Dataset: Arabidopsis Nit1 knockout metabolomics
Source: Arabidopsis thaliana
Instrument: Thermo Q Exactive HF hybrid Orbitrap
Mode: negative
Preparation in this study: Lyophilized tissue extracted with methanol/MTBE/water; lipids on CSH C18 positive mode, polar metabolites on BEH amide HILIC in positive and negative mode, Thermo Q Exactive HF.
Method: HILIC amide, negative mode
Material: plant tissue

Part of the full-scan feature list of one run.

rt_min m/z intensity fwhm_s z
1.28 242.1762 2.2e6 2 1
1.28 99.0075 2.0e6 1 -
1.28 337.0933 1.7e6 2 1
1.28 133.9907 1.5e6 2 -
1.28 111.0076 1.4e6 2 -
1.28 126.9040 1.2e6 3 -
1.28 281.0668 8.7e5 3 1
1.28 95.2705 7.5e5 2 -
1.28 198.0403 4.3e5 2 -
1.28 95.2724 4.0e5 2 -
1.28 277.0721 3.7e5 2 -
1.28 892.2323 3.0e5 2 -
1.28 293.1034 2.6e5 4 -
1.28 233.0820 2.3e5 2 -
1.29 173.0085 2.7e6 2 1
1.29 144.9225 2.6e6 2 -
1.29 236.0048 2.2e6 2 1
1.29 163.0392 1.2e6 2 1
1.29 85.0283 1.1e6 2 -
1.29 116.9274 9.1e5 3 -
1.29 347.0259 7.8e5 2 -
1.29 68.0129 6.5e5 6 -
1.29 71.0125 6.0e5 2 -
1.29 240.0005 5.9e5 2 -
1.29 157.0133 3.2e5 3 -
1.29 479.1467 3.1e5 2 -
1.29 83.0126 2.5e5 2 -
1.30 175.0241 3.2e6 3 1
1.30 791.4972 2.7e6 2 1
1.30 334.0936 1.4e6 2 1
1.30 229.0353 9.7e5 2 -
1.30 380.0992 8.9e5 2 -
1.30 190.0504 5.6e5 3 -
1.30 227.0309 3.0e5 2 -
1.30 115.9196 1.7e6 4 -
1.30 197.8075 9.9e5 2 -
1.30 359.0890 9.9e5 2 -
1.30 395.0654 9.7e5 3 1
1.30 174.0163 8.5e5 2 -
1.30 199.8046 4.8e5 2 -
1.30 422.0847 4.8e5 1 -
1.30 113.0233 3.9e5 2 -
1.30 234.0991 2.8e5 2 -
1.30 196.9756 2.7e5 2 -
1.31 325.0788 1.5e6 2 1
1.31 157.0498 1.2e6 2 -
1.31 116.9274 9.6e5 5 -
1.31 115.0025 8.6e5 2 -
1.31 195.8104 8.1e5 2 -
1.31 586.1579 5.6e5 2 -
1.31 189.0664 4.6e5 2 -
1.31 236.0961 3.9e5 2 -
1.31 311.0414 3.1e5 1 -
1.32 128.9819 1.3e6 2 1
1.32 131.0703 2.2e5 4 -
1.33 519.1150 2.8e6 2 1
1.33 201.1127 2.6e5 2 -
1.34 363.0726 3.1e6 2 1
1.34 144.9225 3.0e6 3 -
1.34 225.1130 2.1e6 2 1
1.34 440.0662 1.0e6 2 1
1.34 68.9945 9.8e5 3 -
1.34 572.1418 7.9e5 2 -
1.34 95.2705 6.6e5 2 -
1.34 132.8668 6.1e5 6 -
1.34 379.0677 5.6e5 3 1
1.34 235.0546 5.2e5 2 -
1.34 145.9226 4.1e5 6 -
1.34 527.0142 3.8e5 2 -
1.34 134.8639 3.5e5 5 -
1.34 95.2724 3.3e5 2 -
1.34 449.0709 3.0e5 2 1
1.34 466.0994 2.2e5 2 -
1.34 524.1417 2.7e6 2 1
1.34 205.0437 2.1e6 2 1
1.34 134.8936 1.3e6 3 -
1.34 547.1105 1.2e6 2 1
1.34 171.0557 9.5e5 2 -
1.34 499.0191 6.6e5 2 1
1.34 106.7719 6.2e5 2 -
1.34 395.0654 5.1e5 1 -
1.34 144.0445 5.1e5 2 -
1.34 481.0082 4.7e5 2 -
1.34 121.0284 4.6e5 2 -
1.34 104.2647 3.3e5 2 -
1.34 106.7742 3.1e5 2 -
1.34 422.0848 2.9e5 1 -
1.34 473.0819 2.6e5 1 -
1.35 370.0703 3.3e6 2 1
1.35 448.0865 2.4e6 1 -
1.35 315.0295 2.2e6 1 -
1.35 187.0970 1.6e6 2 -
1.35 113.9947 1.1e6 2 -
1.35 142.0500 9.0e5 3 -
1.35 243.0540 8.4e5 2 -
1.35 316.0828 7.5e5 2 -
1.35 221.0277 7.5e5 2 -
1.35 319.0858 7.0e5 1 -
1.35 359.0890 6.7e5 2 1
1.35 198.0556 6.6e5 2 -
1.35 258.0774 2.9e5 2 -
1.35 170.0604 2.6e5 1 -
1.36 242.0823 3.0e6 2 1
1.36 138.0551 2.0e6 1 -
1.36 479.1465 1.9e6 1 -
1.36 129.0183 1.7e6 2 1
1.36 279.0911 1.1e6 2 -
1.36 509.1571 9.9e5 1 -
1.36 220.0613 7.0e5 1 -
1.36 420.0515 6.8e5 2 -
1.36 87.0075 4.6e5 2 -
1.36 267.0912 4.5e5 1 -
1.36 257.0305 4.0e5 2 -
1.36 230.0821 3.4e5 1 -
1.36 96.9589 3.2e5 2 -
1.36 539.1674 2.7e5 1 -
1.36 255.0875 2.4e5 3 -
1.36 125.0234 2.2e5 3 -
1.37 314.0133 3.1e6 2 1
1.37 186.1130 2.6e6 2 1
1.37 343.0785 2.0e6 2 -
1.37 413.0398 1.5e6 2 -
1.37 145.0133 1.4e6 2 -
1.37 207.0117 1.4e6 2 -
1.37 329.0783 8.2e5 2 -
1.37 89.0232 7.8e5 2 -
1.37 154.9977 7.2e5 1 -
1.37 203.0193 4.8e5 2 -
1.37 156.0294 3.2e5 1 -
1.37 84.0078 2.9e5 2 -
1.37 113.0233 2.8e5 2 -
1.37 187.0242 2.3e5 2 -
1.37 505.1109 2.4e6 2 1
1.37 216.0663 1.3e6 2 -
1.37 111.0076 1.2e6 2 -
1.37 142.9976 1.2e6 2 -
1.37 245.0303 1.2e6 3 1
1.37 147.0476 1.2e6 2 -
1.37 478.0995 1.1e6 2 -
1.37 200.0713 1.0e6 2 -
1.37 186.0554 1.0e6 2 -
1.37 204.0662 1.0e6 2 -
1.37 87.0075 9.3e5 2 -
1.37 231.0145 9.1e5 2 -
1.37 325.0788 8.0e5 2 -
1.37 112.9869 7.8e5 2 -
1.37 71.0125 7.2e5 2 -
1.37 87.5218 7.0e5 2 -
1.37 142.0652 6.7e5 2 -
1.37 277.0204 6.6e5 2 -
1.37 253.0468 6.6e5 2 -
1.37 260.0930 6.0e5 2 -
1.37 449.1356 5.4e5 2 1
1.37 127.0026 5.3e5 2 -
1.37 188.0711 4.8e5 2 -
1.37 87.5235 3.5e5 2 -
1.37 76.0204 3.0e5 2 -
1.37 235.0359 2.8e5 2 -
1.37 174.0554 2.8e5 2 -
1.37 141.0183 2.6e5 2 -
1.38 365.0548 1.8e6 2 -
1.38 392.0739 1.5e6 2 1
1.38 286.0723 1.3e6 2 -
1.38 418.0762 1.2e6 2 -
1.38 95.0239 1.2e6 2 -
1.38 429.1041 9.5e5 2 -
1.38 146.0602 8.9e5 1 -
1.38 139.0027 8.0e5 2 -
1.38 389.1248 7.9e5 2 -
1.38 128.9819 7.4e5 2 -
1.38 419.0771 7.3e5 2 -
1.38 383.0986 6.1e5 2 -
1.38 224.0198 6.1e5 1 -
1.38 320.0778 5.4e5 3 -
1.38 422.0190 5.0e5 2 -
1.38 363.0656 4.6e5 2 -
1.38 172.0972 4.6e5 2 -
1.38 447.1414 4.5e5 2 -
1.38 307.0463 4.3e5 2 -
1.38 129.9353 3.1e5 12 -
1.38 467.0600 3.1e5 2 -
1.38 202.0506 2.7e5 2 -
1.38 419.1353 2.6e5 2 -
1.38 281.1397 2.4e5 2 -
1.38 324.0478 2.4e5 2 -
1.38 289.0231 2.3e5 2 -
1.38 100.9325 3.4e6 2 -
1.38 397.0893 2.2e6 2 1
1.38 370.0702 1.3e6 2 -
1.38 132.8668 6.9e5 2 -
1.39 451.0290 3.4e6 2 1
1.39 403.0441 3.0e6 2 1
1.39 308.0263 3.8e5 2 -
1.39 146.9377 3.7e5 29 -
1.39 481.0604 3.5e5 2 -
1.39 259.0462 3.5e5 2 -
1.39 197.8075 3.0e5 1 -
1.39 187.8605 2.7e5 2 -
1.40 205.0350 2.5e6 2 1
1.40 91.0025 1.9e6 19 -
1.40 190.9279 3.9e5 30 -
1.41 654.1690 5.9e5 3 1
1.41 65.6862 5.1e5 3 -
1.42 418.0996 1.6e6 2 1
1.42 129.0183 1.5e6 2 -
1.42 295.0825 1.4e6 4 1
1.42 401.1093 1.1e6 4 1
1.42 391.0806 1.0e6 4 1
1.42 355.1039 6.7e5 4 1
1.42 439.0653 5.4e5 3 1
1.42 251.0926 3.8e5 4 1
1.42 745.5040 3.5e5 10 1
1.44 98.0236 1.2e6 2 1
1.45 203.0193 7.6e5 3 1
1.45 165.0220 4.1e5 3 -
1.45 352.0864 4.1e5 4 1
1.46 231.0145 1.6e6 3 1
1.46 236.0048 4.9e5 6 1
1.46 356.0546 4.3e5 4 1
1.46 366.0834 3.9e5 4 -
1.46 383.0737 3.4e5 4 1
1.46 266.9916 2.8e5 3 -
1.46 111.0076 6.3e5 4 1
1.46 279.0108 5.9e5 4 1
1.47 99.0076 2.1e6 4 1
1.47 112.9869 1.8e6 4 1
1.47 251.9918 1.7e6 4 1
1.47 115.9196 1.5e6 7 -
1.47 145.0133 1.0e6 5 1
1.47 347.0259 7.8e5 3 1
1.47 98.9380 3.9e5 3 -
1.47 85.0283 3.5e5 4 -
1.47 173.9255 3.4e5 11 -
1.48 205.0615 2.7e6 3 1
1.48 239.0309 2.6e6 4 1
1.48 116.9274 1.8e6 14 -
1.48 219.0144 1.7e6 31 1
1.48 216.0147 1.6e6 5 1
1.48 101.9326 9.2e5 14 -
1.48 208.9855 6.2e5 7 1
1.48 277.1229 4.6e5 3 1
1.48 99.9246 3.3e5 10 -
1.48 302.0269 3.2e5 4 -
1.48 118.9231 2.9e5 14 -
1.48 160.8412 2.4e5 10 -
1.48 313.1000 2.2e5 3 -
1.48 102.9308 2.2e5 15 -
1.49 741.4734 1.6e6 11 1
1.49 743.4882 6.7e5 13 1
1.49 398.0920 4.9e5 4 1
1.49 132.8668 4.0e5 8 -
1.49 299.9767 3.2e5 4 -
1.49 219.0773 3.2e5 3 1
1.49 322.9927 3.2e5 3 1
1.49 187.9413 2.8e5 14 -
1.50 98.9380 3.8e5 10 -
1.50 155.0341 8.7e5 3 1
1.50 111.0440 3.0e5 3 -
1.50 138.0551 2.8e5 4 1
1.50 255.8224 2.5e5 13 -
1.50 257.8194 2.4e5 10 -
1.51 117.0546 1.0e6 4 1
1.51 71.0126 3.5e5 6 -
1.51 256.9894 2.8e5 3 -
1.53 165.0185 7.5e5 3 1
1.53 157.0498 5.2e5 7 -
1.53 101.0232 4.3e5 31 -
1.54 128.0343 2.0e6 11 -
1.54 178.0359 1.9e6 3 1
1.54 134.8936 9.4e5 8 -
1.54 189.0035 4.5e5 13 -
1.54 97.0647 2.7e5 3 -
1.54 153.8677 2.7e5 13 -
1.54 220.0613 2.3e5 5 1
1.54 137.0234 2.7e6 3 1
1.54 205.0360 9.9e5 4 1
1.55 144.0445 1.2e6 3 -
1.55 99.0440 3.7e5 2 -
1.55 127.0026 2.2e5 7 1
1.55 143.0340 2.2e5 3 -
1.57 145.0497 3.0e6 2 1
1.57 191.0014 1.5e6 3 1
1.57 173.0197 4.8e5 4 1
1.58 71.0126 1.6e6 7 1
1.58 115.9196 1.3e6 5 -
1.59 61.9871 1.8e6 8 -
1.59 117.0182 2.8e5 8 -
1.60 197.8075 8.5e5 9 -
1.60 195.8104 6.7e5 9 -
1.61 72.9918 2.8e6 4 1
1.61 100.0029 1.7e6 3 1
1.61 172.0244 4.7e5 3 1
1.61 199.8046 4.0e5 9 -
1.61 271.9507 2.4e5 3 1
1.62 255.9868 3.0e5 4 -
1.62 305.0705 2.8e5 5 1
1.64 184.0610 6.4e5 4 1
1.64 133.0132 2.6e5 2 -
1.65 425.1031 2.5e6 4 1
1.65 388.0447 1.9e6 3 1
1.65 283.9818 1.8e6 7 1
1.65 350.0886 1.2e6 4 1
1.65 463.0592 9.4e5 4 1
1.65 340.0597 7.6e5 4 1
1.65 244.0616 7.6e5 4 1
1.65 188.8970 6.3e5 6 -
1.65 186.1130 5.5e5 14 -
1.65 304.0830 5.5e5 4 1
1.65 169.0400 4.9e5 5 1
1.65 99.0076 4.6e5 2 -
1.65 415.0742 4.6e5 5 1
1.65 127.0026 3.9e5 6 -
1.65 190.8941 3.8e5 6 -
1.65 285.0191 3.8e5 4 1
1.65 89.0232 3.6e5 28 -
1.65 256.9708 3.3e5 13 -
1.65 185.0173 3.2e5 4 1
1.65 367.0789 3.2e5 4 -
1.65 316.0313 3.0e5 13 1
1.65 451.0291 2.6e5 16 1
1.65 442.0931 2.2e5 5 1
1.66 123.9010 2.9e5 1 -
1.66 98.9057 7.5e5 2 -
1.66 169.8333 6.8e5 3 -
1.66 171.8309 3.6e5 3 -
1.67 136.8620 1.8e6 3 -
1.67 232.7639 1.5e6 2 -
1.67 234.7614 1.1e6 2 -
1.67 230.7663 8.4e5 2 -
1.67 180.9229 7.8e5 2 -
1.67 108.9345 6.2e5 2 -
1.67 155.8732 6.2e5 3 -
1.67 167.8360 5.6e5 3 -
1.67 223.7981 5.2e5 2 -
1.67 123.9010 4.9e5 2 -
1.67 182.9207 4.7e5 2 -
1.67 221.8004 4.0e5 2 -
1.67 236.7590 3.6e5 2 -
1.67 180.8520 3.0e5 3 -
1.67 225.7958 2.9e5 2 -
1.67 138.8592 2.9e5 3 -
1.67 182.8494 2.6e5 3 -
1.67 64.9445 2.5e5 2 -
1.67 100.9039 2.5e5 2 -
1.67 89.9398 2.5e5 3 -
1.67 110.9327 2.5e5 3 -
1.68 103.0389 2.1e6 3 1
1.68 159.0655 6.7e5 2 1
1.68 157.8713 3.6e5 3 -
1.68 234.9341 3.1e5 2 -
1.68 73.0282 2.3e5 3 -
1.70 175.0241 1.4e6 7 -
1.70 71.0126 1.2e6 10 -
1.70 93.0446 1.2e6 5 1
1.70 368.0814 1.1e6 3 1
1.70 380.0992 3.8e5 4 1
1.70 190.0504 3.0e5 4 -
1.71 195.8104 6.3e5 16 -
1.71 196.0247 4.3e5 3 -
1.71 404.0581 2.6e5 3 1
1.72 223.0282 3.3e5 3 -
1.73 99.9246 2.7e5 4 -
1.74 404.0395 5.8e5 4 1
1.74 171.0114 4.1e5 8 1
1.74 399.0760 2.3e5 4 1
1.74 61.9871 2.1e6 3 -
1.74 134.8938 6.7e5 5 -
1.74 145.9227 2.2e5 18 -
1.75 103.0389 8.0e5 2 1
1.75 202.0506 3.6e5 5 1
1.76 320.0779 2.8e6 5 1
1.76 260.0567 1.5e6 5 1
1.76 356.0548 7.4e5 5 1
1.76 383.0738 6.6e5 5 1
1.76 276.0880 2.8e5 5 1
1.79 179.0343 2.8e5 5 1
1.80 144.9225 1.8e6 8 1
1.80 101.9326 7.0e5 10 -
1.80 323.1351 5.2e5 4 1
1.80 115.0389 3.1e5 4 -
1.80 191.0015 2.9e5 8 -
1.80 231.0146 2.6e5 4 1
1.80 162.8383 2.4e5 14 -
1.81 116.9274 1.2e6 18 -
1.81 127.0027 4.1e5 11 -
1.81 61.9871 2.5e6 8 -
1.81 112.9869 3.4e5 10 -
1.81 98.9380 3.2e5 20 -
1.81 118.9231 2.7e5 21 -
1.81 239.0310 2.5e5 3 1
1.81 171.0656 2.5e5 3 -
1.82 142.9977 1.5e6 4 1
1.82 173.0085 1.4e6 5 1
1.82 99.0076 6.1e5 16 1
1.82 208.9855 5.0e5 12 -
1.82 168.9902 2.7e5 7 -
1.82 305.0705 2.4e5 6 1
1.83 223.0359 1.2e6 6 1
1.83 340.0897 1.1e6 6 1
1.83 193.0172 5.1e5 9 1
